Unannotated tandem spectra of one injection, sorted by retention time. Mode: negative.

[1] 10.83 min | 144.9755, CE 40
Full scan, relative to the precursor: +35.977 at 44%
major: 51.8247; 53.0970; 53.7372; 77.4695; 84.9880; 136.1823

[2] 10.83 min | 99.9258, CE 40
major: 99.9258
minor: 52.4023; 53.5457; 77.5410; 90.9168; 96.7004

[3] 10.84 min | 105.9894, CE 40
major: 59.9964
minor: 55.0222; 60.9592; 78.9588; 105.9895

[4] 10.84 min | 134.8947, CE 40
major: 134.8948
minor: 54.0799; 75.0087; 90.9336; 99.9263; 110.0620

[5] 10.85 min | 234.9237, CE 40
major: 220.1472; 234.9239
minor: 78.9590; 156.8952; 156.9358; 178.1003; 190.8490; 205.1231; 208.8599; 216.9109

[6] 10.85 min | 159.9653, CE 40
major: 61.9883; 113.9263
minor: 59.0002; 64.0802; 74.9350; 78.9588; 142.8907

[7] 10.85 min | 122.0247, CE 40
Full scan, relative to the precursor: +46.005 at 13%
major: 61.1565; 62.8573; 94.0302; 97.4665; 101.5345; 122.0247

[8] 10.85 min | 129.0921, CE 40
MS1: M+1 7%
major: 70.2890; 79.4200; 93.9577; 129.0925

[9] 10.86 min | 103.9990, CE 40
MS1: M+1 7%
major: 60.0089; 68.8929; 69.7364

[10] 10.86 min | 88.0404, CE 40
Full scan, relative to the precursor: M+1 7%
major: 88.0404
minor: 61.8220; 68.0513; 80.4553

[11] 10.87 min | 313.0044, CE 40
major: 78.9590; 116.9283; 129.0193; 155.0165; 188.9871; 232.9932; 251.0030; 276.8794; 294.8841
minor: 106.9853; 200.2565; 229.2593

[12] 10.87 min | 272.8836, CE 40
major: 116.9286; 272.8837
minor: 254.8726

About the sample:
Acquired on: Thermo Q Exactive HF-X Orbitrap
Preparation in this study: Serum extracted with 10 volumes ice-cold 80% methanol with 13C6-hippuric acid internal standard; HILIC (SeQuant ZIC-pHILIC) LC-MS on Q Exactive HF-X, full MS with polarity switching; pooled QC with data-dependent MS/MS.
Run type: pooled QC
Method: negative ion data-dependent MS/MS
Sample: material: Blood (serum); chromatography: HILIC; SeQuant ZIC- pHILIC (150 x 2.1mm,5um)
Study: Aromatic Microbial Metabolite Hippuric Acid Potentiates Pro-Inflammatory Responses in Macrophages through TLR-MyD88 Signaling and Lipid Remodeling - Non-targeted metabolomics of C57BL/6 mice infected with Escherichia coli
